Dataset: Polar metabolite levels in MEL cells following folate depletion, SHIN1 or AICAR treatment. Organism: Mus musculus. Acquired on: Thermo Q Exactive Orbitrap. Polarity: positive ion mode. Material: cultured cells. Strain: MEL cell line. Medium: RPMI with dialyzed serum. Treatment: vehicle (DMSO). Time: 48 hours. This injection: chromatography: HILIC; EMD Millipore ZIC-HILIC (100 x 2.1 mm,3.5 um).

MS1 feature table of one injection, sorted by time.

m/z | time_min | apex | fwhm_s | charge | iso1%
286.140 | 5.83 | 3.1e5 | 20 | - | -
174.076 | 5.83 | 2.5e5 | 46 | - | -
814.688 | 5.83 | 2.2e5 | 48 | - | -
160.061 | 5.83 | 2.2e5 | 55 | - | -
172.072 | 5.83 | 2.1e5 | 16 | - | -
228.196 | 5.85 | 1.0e6 | 161 | 1 | 14
145.050 | 5.85 | 1.0e6 | 26 | - | -
158.045 | 5.85 | 6.9e5 | 26 | - | -
279.159 | 5.85 | 6.3e5 | 128 | - | -
217.119 | 5.85 | 4.8e5 | 17 | - | -
214.071 | 5.85 | 4.4e5 | 12 | - | -
252.087 | 5.85 | 2.6e5 | 13 | - | -
188.092 | 5.85 | 2.4e5 | 53 | - | -
244.191 | 5.85 | 2.4e5 | 104 | - | -
172.133 | 5.85 | 2.3e5 | 115 | - | -
127.062 | 5.88 | 1.2e6 | 16 | - | -
205.082 | 5.88 | 6.6e5 | 26 | - | -
203.067 | 5.88 | 6.0e5 | 19 | - | -
334.125 | 5.88 | 5.3e5 | 16 | 1 | 17
320.109 | 5.88 | 3.0e5 | 12 | - | -
300.120 | 5.88 | 2.4e5 | 19 | - | -
367.087 | 5.90 | 5.0e5 | 10 | - | -
211.012 | 5.90 | 4.2e5 | 17 | - | -
276.119 | 5.90 | 4.2e5 | 31 | - | -
168.090 | 5.90 | 4.0e5 | 29 | - | -
334.161 | 5.90 | 3.8e5 | 16 | - | -
452.177 | 5.90 | 3.3e5 | 22 | - | -
168.066 | 5.90 | 2.6e5 | 26 | - | -
186.088 | 5.90 | 2.5e5 | 25 | - | -
336.177 | 5.90 | 2.2e5 | 13 | - | -
190.083 | 5.93 | 7.8e5 | 17 | - | -
377.251 | 5.95 | 4.0e5 | 38 | - | -
216.115 | 5.95 | 3.7e5 | 17 | - | -
240.143 | 5.95 | 2.7e5 | 105 | - | -
310.201 | 5.95 | 2.1e5 | 37 | - | -
311.168 | 5.97 | 1.7e6 | 20 | - | -
116.071 | 5.97 | 1.5e6 | 26 | 1 | 6
280.103 | 5.97 | 8.6e5 | 85 | - | -
370.234 | 5.97 | 6.4e5 | 23 | - | -
201.095 | 5.97 | 3.5e5 | 19 | - | -
157.109 | 6.00 | 5.1e5 | 19 | - | -
226.180 | 6.00 | 4.5e5 | 169 | - | -
138.122 | 6.00 | 2.3e5 | 19 | - | -
202.181 | 6.00 | 2.1e5 | 74 | - | -
91.107 | 6.00 | 2.1e5 | 19 | - | -
132.097 | 6.05 | 2.6e5 | 12 | - | -
394.171 | 6.07 | 2.7e5 | 14 | - | -
296.124 | 6.07 | 2.3e5 | 30 | 1 | 27
263.076 | 6.09 | 1.8e6 | 24 | 1 | 11
137.046 | 6.09 | 1.6e6 | 17 | - | -
261.108 | 6.09 | 6.6e5 | 40 | 1 | 12
245.066 | 6.09 | 6.0e5 | 30 | - | -
186.040 | 6.09 | 5.5e5 | 76 | - | -
132.108 | 6.09 | 2.9e5 | 9 | - | -
412.109 | 6.09 | 2.5e5 | 24 | - | -
291.071 | 6.10 | 3.0e5 | 19 | 1 | 27
176.092 | 6.12 | 8.7e5 | 19 | 1 | 8
227.103 | 6.12 | 7.8e5 | 20 | - | -
172.108 | 6.12 | 4.8e5 | 30 | - | -
145.061 | 6.12 | 3.0e5 | 23 | - | -
169.134 | 6.12 | 2.5e5 | 138 | - | -
269.088 | 6.12 | 4.6e5 | 17 | - | -
131.082 | 6.14 | 1.4e6 | 64 | - | -
282.120 | 6.19 | 1.3e6 | 16 | 1 | 11
157.061 | 6.19 | 1.1e6 | 19 | - | -
207.061 | 6.19 | 6.5e5 | 30 | - | -
174.081 | 6.19 | 3.1e5 | 43 | - | -
178.071 | 6.24 | 3.3e5 | 20 | - | -
331.114 | 6.24 | 3.1e5 | 16 | 1 | 5
219.098 | 6.26 | 9.6e5 | 49 | - | -
210.061 | 6.26 | 9.1e5 | 14 | - | -
184.025 | 6.26 | 5.7e5 | 39 | - | -
102.128 | 6.26 | 3.0e5 | 13 | - | -
193.054 | 6.26 | 2.6e5 | 24 | - | -
205.097 | 6.29 | 7.3e5 | 19 | - | -
90.092 | 6.29 | 7.1e5 | 12 | - | -
72.045 | 6.29 | 4.9e5 | 36 | - | -
133.032 | 6.29 | 4.0e5 | 22 | - | -
203.179 | 6.29 | 2.9e5 | 10 | - | -
141.066 | 6.31 | 1.4e6 | 7 | - | -
119.082 | 6.31 | 1.3e6 | 13 | - | -
103.058 | 6.31 | 1.1e6 | 33 | - | -
188.071 | 6.31 | 6.5e5 | 20 | - | -
155.069 | 6.31 | 3.3e5 | 24 | - | -
203.087 | 6.31 | 3.3e5 | 12 | - | -
158.068 | 6.31 | 2.9e5 | 23 | - | -
109.064 | 6.31 | 2.7e5 | 20 | - | -
213.087 | 6.33 | 9.0e5 | 40 | - | -
84.045 | 6.33 | 8.2e5 | 38 | - | -
358.198 | 6.33 | 4.7e5 | 36 | - | -
123.041 | 6.33 | 2.8e5 | 130 | - | -
307.077 | 6.36 | 1.6e6 | 15 | - | -
229.099 | 6.36 | 1.3e6 | 17 | - | -
90.055 | 6.36 | 1.1e6 | 33 | - | -
306.081 | 6.36 | 4.7e5 | 18 | - | -
331.151 | 6.36 | 4.5e5 | 13 | 1 | 12
167.082 | 6.36 | 4.5e5 | 26 | - | -
228.103 | 6.36 | 2.7e5 | 16 | - | -
361.142 | 6.36 | 2.5e5 | 6 | - | -
137.071 | 6.38 | 5.1e5 | 17 | - | -
207.077 | 6.38 | 3.0e5 | 16 | - | -
330.147 | 6.38 | 2.5e5 | 14 | - | -
219.062 | 6.38 | 2.2e5 | 42 | - | -
138.049 | 6.41 | 1.7e6 | 24 | - | -
204.100 | 6.41 | 1.5e6 | 16 | - | -
301.121 | 6.41 | 6.7e5 | 15 | 1 | 12
147.077 | 6.41 | 2.1e5 | 35 | - | -
205.107 | 6.43 | 1.6e6 | 16 | 1 | 12
203.095 | 6.43 | 1.3e6 | 16 | - | -
281.080 | 6.43 | 7.4e5 | 15 | - | -
84.045 | 6.43 | 7.3e5 | 25 | - | -
203.090 | 6.43 | 5.8e5 | 7 | - | -
74.060 | 6.43 | 3.9e5 | 48 | - | -
172.072 | 6.43 | 3.5e5 | 16 | - | -
113.108 | 6.43 | 2.9e5 | 16 | - | -
184.108 | 6.43 | 2.6e5 | 52 | - | -
253.080 | 6.45 | 6.9e5 | 43 | - | -
220.113 | 6.45 | 2.3e5 | 62 | - | -
107.061 | 6.45 | 2.3e5 | 26 | - | -
186.096 | 6.48 | 4.0e5 | 62 | - | -
119.082 | 6.50 | 1.8e6 | 33 | - | -
126.055 | 6.53 | 4.8e5 | 23 | - | -
317.098 | 6.55 | 1.2e6 | 17 | 1 | 15
138.055 | 6.55 | 9.3e5 | 19 | - | -
260.053 | 6.55 | 5.2e5 | 21 | - | -
270.120 | 6.55 | 3.7e5 | 16 | - | -
168.066 | 6.55 | 2.5e5 | 27 | - | -
282.119 | 6.55 | 5.7e5 | 6 | - | -
468.116 | 6.55 | 2.7e5 | 6 | - | -
452.121 | 6.55 | 2.2e5 | 6 | - | -
167.045 | 6.57 | 3.7e5 | 19 | - | -
159.070 | 6.57 | 2.6e5 | 9 | - | -
166.108 | 6.57 | 2.3e5 | 15 | - | -
326.071 | 6.58 | 5.0e5 | 19 | 1 | 4
205.090 | 6.60 | 4.2e5 | 22 | - | -
194.103 | 6.60 | 3.5e5 | 17 | - | -
263.124 | 6.60 | 3.0e5 | 15 | - | -
160.074 | 6.60 | 2.7e5 | 14 | - | -
129.066 | 6.62 | 1.9e6 | 14 | - | -
123.056 | 6.62 | 1.8e6 | 16 | 1 | 7
185.056 | 6.62 | 1.1e6 | 29 | - | -
196.072 | 6.62 | 7.3e5 | 17 | - | -
176.114 | 6.62 | 4.1e5 | 13 | - | -
240.072 | 6.62 | 3.7e5 | 7 | - | -
95.061 | 6.62 | 3.1e5 | 22 | - | -
228.098 | 6.62 | 2.9e5 | 35 | - | -
245.027 | 6.62 | 2.9e5 | 7 | - | -
252.039 | 6.62 | 2.7e5 | 13 | - | -
224.113 | 6.67 | 1.6e6 | 15 | 1 | 8
158.154 | 6.67 | 6.5e5 | 33 | - | -
305.135 | 6.67 | 6.2e5 | 30 | - | -
246.095 | 6.67 | 4.0e5 | 15 | - | -
206.103 | 6.67 | 2.8e5 | 26 | - | -
263.050 | 6.67 | 2.5e5 | 13 | - | -
285.229 | 6.67 | 2.5e5 | 9 | - | -
234.105 | 6.67 | 2.3e5 | 25 | - | -
177.087 | 6.74 | 9.3e5 | 16 | - | -
161.092 | 6.74 | 8.7e5 | 25 | - | -
247.129 | 6.77 | 3.8e5 | 16 | - | -
199.069 | 6.77 | 2.8e5 | 13 | - | -
221.077 | 6.77 | 2.4e5 | 19 | - | -
232.108 | 6.79 | 7.0e5 | 16 | - | -
152.057 | 6.79 | 6.0e5 | 15 | - | -
286.105 | 6.79 | 2.3e5 | 19 | - | -
214.091 | 6.82 | 8.4e5 | 104 | - | -
180.051 | 6.82 | 4.4e5 | 16 | - | -
324.140 | 6.82 | 2.4e5 | 15 | - | -
205.082 | 6.84 | 1.0e6 | 16 | 1 | 7
318.130 | 6.84 | 6.3e5 | 20 | 1 | 16
209.004 | 6.84 | 2.4e5 | 51 | - | -
201.051 | 6.87 | 9.5e5 | 61 | - | -
227.064 | 6.87 | 3.4e5 | 15 | - | -
186.037 | 6.89 | 8.3e5 | 14 | - | -
164.056 | 6.89 | 7.2e5 | 16 | - | -
202.083 | 6.89 | 5.5e5 | 16 | - | -
153.027 | 6.89 | 4.1e5 | 13 | - | -
131.045 | 6.89 | 3.1e5 | 15 | - | -
199.083 | 6.91 | 5.8e5 | 16 | - | -
224.064 | 6.91 | 4.1e5 | 16 | - | -
184.072 | 6.94 | 3.2e5 | 17 | - | -
198.124 | 6.96 | 4.6e5 | 20 | - | -
337.077 | 6.96 | 2.5e5 | 46 | - | -
234.077 | 6.99 | 1.0e6 | 40 | - | -
125.035 | 6.99 | 7.1e5 | 16 | - | -
190.083 | 6.99 | 5.2e5 | 14 | - | -
214.033 | 6.99 | 5.1e5 | 34 | - | -
230.187 | 6.99 | 3.0e5 | 12 | - | -
329.096 | 7.01 | 1.8e6 | 23 | 1 | 14
240.109 | 7.01 | 1.7e6 | 21 | 1 | 11
213.099 | 7.01 | 1.3e6 | 102 | - | -
292.114 | 7.01 | 9.8e5 | 17 | 1 | 15
191.103 | 7.01 | 7.0e5 | 49 | - | -
211.012 | 7.01 | 6.5e5 | 17 | 1 | 10
367.087 | 7.01 | 5.2e5 | 12 | 1 | 15
129.103 | 7.01 | 5.0e5 | 14 | - | -
276.119 | 7.01 | 3.3e5 | 13 | 1 | 4
136.061 | 7.05 | 1.4e6 | 12 | - | -
262.092 | 7.05 | 5.5e5 | 24 | 1 | 11
283.213 | 7.05 | 4.4e5 | 11 | - | -
232.043 | 7.05 | 3.1e5 | 37 | - | -
